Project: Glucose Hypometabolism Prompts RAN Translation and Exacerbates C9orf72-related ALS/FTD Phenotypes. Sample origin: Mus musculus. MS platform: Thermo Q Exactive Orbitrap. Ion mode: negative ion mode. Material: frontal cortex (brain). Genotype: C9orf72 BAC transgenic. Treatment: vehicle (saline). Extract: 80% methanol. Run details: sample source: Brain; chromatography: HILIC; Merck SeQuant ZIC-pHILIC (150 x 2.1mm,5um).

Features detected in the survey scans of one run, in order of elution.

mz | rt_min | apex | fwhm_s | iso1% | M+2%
197.808 | 10.72 | 1.2e5 | 17 | - | -
269.014 | 10.72 | 1.0e5 | 8 | - | -
212.062 | 10.72 | 8.4e4 | 7 | - | -
123.045 | 10.72 | 8.3e4 | 12 | - | -
278.068 | 10.72 | 7.6e4 | 8 | - | -
332.059 | 10.72 | 6.9e4 | 6 | - | -
142.009 | 10.72 | 6.6e4 | 6 | - | -
304.048 | 10.72 | 6.4e4 | 7 | - | -
240.112 | 10.72 | 6.3e4 | 10 | - | -
389.985 | 10.72 | 5.9e4 | 11 | - | -
105.032 | 10.72 | 5.6e4 | 11 | - | -
167.035 | 10.72 | 5.6e4 | 18 | - | -
121.039 | 10.72 | 5.0e4 | 28 | - | -
246.020 | 10.72 | 4.9e4 | 8 | - | -
183.035 | 10.72 | 4.5e4 | 5 | - | -
343.091 | 10.72 | 3.3e4 | 7 | - | -
329.124 | 10.72 | 3.1e4 | 12 | - | -
312.008 | 10.72 | 3.0e4 | 10 | - | -
217.072 | 10.72 | 2.7e4 | 10 | - | -
212.987 | 10.72 | 2.5e4 | 6 | - | -
134.865 | 10.74 | 3.4e5 | 18 | - | -
294.993 | 10.74 | 2.5e5 | 14 | - | -
71.014 | 10.74 | 2.4e5 | 12 | - | -
92.928 | 10.74 | 2.2e5 | 12 | - | -
132.954 | 10.74 | 2.2e5 | 10 | - | -
561.111 | 10.74 | 1.7e5 | 10 | - | -
259.094 | 10.74 | 1.7e5 | 8 | - | -
136.863 | 10.74 | 1.6e5 | 19 | - | -
94.925 | 10.74 | 1.5e5 | 14 | - | -
245.007 | 10.74 | 1.3e5 | 13 | - | -
228.981 | 10.74 | 1.1e5 | 12 | - | -
314.882 | 10.74 | 1.0e5 | 12 | - | -
174.829 | 10.74 | 7.6e4 | 6 | - | -
300.039 | 10.74 | 6.7e4 | 35 | - | -
215.033 | 10.74 | 6.4e4 | 8 | - | -
103.004 | 10.74 | 6.4e4 | 7 | - | -
108.902 | 10.74 | 5.6e4 | 10 | - | -
223.997 | 10.74 | 5.0e4 | 11 | - | -
172.001 | 10.74 | 5.0e4 | 22 | - | -
214.997 | 10.74 | 4.8e4 | 14 | - | -
228.902 | 10.74 | 3.8e4 | 11 | - | -
162.839 | 10.74 | 3.5e4 | 5 | - | -
94.990 | 10.76 | 3.2e5 | 15 | - | -
114.056 | 10.76 | 3.0e5 | 19 | - | -
471.070 | 10.76 | 2.4e5 | 10 | 17 | -
586.178 | 10.76 | 1.4e5 | 7 | 28 | -
169.834 | 10.76 | 1.4e5 | 12 | - | -
83.014 | 10.76 | 1.2e5 | 19 | - | -
313.004 | 10.76 | 1.0e5 | 15 | - | -
152.996 | 10.76 | 1.0e5 | 8 | - | -
176.056 | 10.76 | 9.4e4 | 19 | - | -
208.002 | 10.76 | 7.9e4 | 12 | - | -
397.115 | 10.76 | 6.2e4 | 7 | - | -
323.091 | 10.76 | 5.6e4 | 11 | - | -
330.919 | 10.76 | 5.4e4 | 6 | - | -
360.087 | 10.76 | 5.2e4 | 9 | - | -
151.026 | 10.76 | 5.2e4 | 33 | - | -
310.882 | 10.76 | 5.1e4 | 12 | - | -
320.092 | 10.76 | 4.9e4 | 11 | - | -
313.880 | 10.76 | 4.5e4 | 11 | - | -
287.101 | 10.76 | 4.0e4 | 10 | - | -
247.004 | 10.76 | 3.9e4 | 7 | - | -
378.104 | 10.78 | 1.7e5 | 8 | - | -
246.057 | 10.78 | 1.1e5 | 17 | - | -
502.010 | 10.78 | 9.2e4 | 8 | - | -
136.892 | 10.78 | 6.2e4 | 17 | - | -
307.073 | 10.78 | 6.0e4 | 7 | - | -
406.023 | 10.78 | 5.8e4 | 6 | - | -
311.883 | 10.78 | 4.9e4 | 8 | - | -
316.878 | 10.78 | 4.9e4 | 11 | - | -
229.085 | 10.78 | 4.4e4 | 6 | - | -
127.999 | 10.78 | 4.3e4 | 22 | - | -
191.010 | 10.78 | 4.0e4 | 12 | - | -
333.059 | 10.78 | 3.6e4 | 6 | - | -
275.994 | 10.78 | 2.9e4 | 8 | - | -
404.014 | 10.80 | 2.7e5 | 13 | - | -
122.025 | 10.80 | 1.7e5 | 24 | - | -
556.093 | 10.80 | 1.1e5 | 8 | - | -
312.885 | 10.80 | 1.0e5 | 12 | - | -
688.172 | 10.80 | 9.7e4 | 8 | - | -
406.011 | 10.80 | 7.6e4 | 12 | - | -
125.001 | 10.80 | 6.7e4 | 14 | - | -
444.033 | 10.80 | 5.0e4 | 8 | - | -
712.188 | 10.80 | 4.9e4 | 7 | - | -
94.030 | 10.80 | 4.9e4 | 34 | - | -
166.051 | 10.80 | 4.4e4 | 44 | - | -
377.096 | 10.80 | 3.6e4 | 5 | - | -
77.016 | 10.80 | 3.4e4 | 7 | - | -
536.067 | 10.82 | 3.5e5 | 9 | 18 | -
305.045 | 10.82 | 3.3e5 | 21 | - | -
382.033 | 10.82 | 2.7e5 | 12 | 13 | 35
134.895 | 10.82 | 2.2e5 | 17 | - | -
876.185 | 10.82 | 1.7e5 | 8 | 38 | -
78.959 | 10.82 | 1.5e5 | 5 | - | -
122.985 | 10.82 | 1.0e5 | 13 | - | -
520.072 | 10.82 | 9.0e4 | 7 | - | -
190.008 | 10.82 | 8.6e4 | 17 | - | -
86.516 | 10.82 | 8.1e4 | 11 | - | -
748.164 | 10.82 | 6.8e4 | 8 | - | -
192.958 | 10.82 | 6.4e4 | 11 | - | -
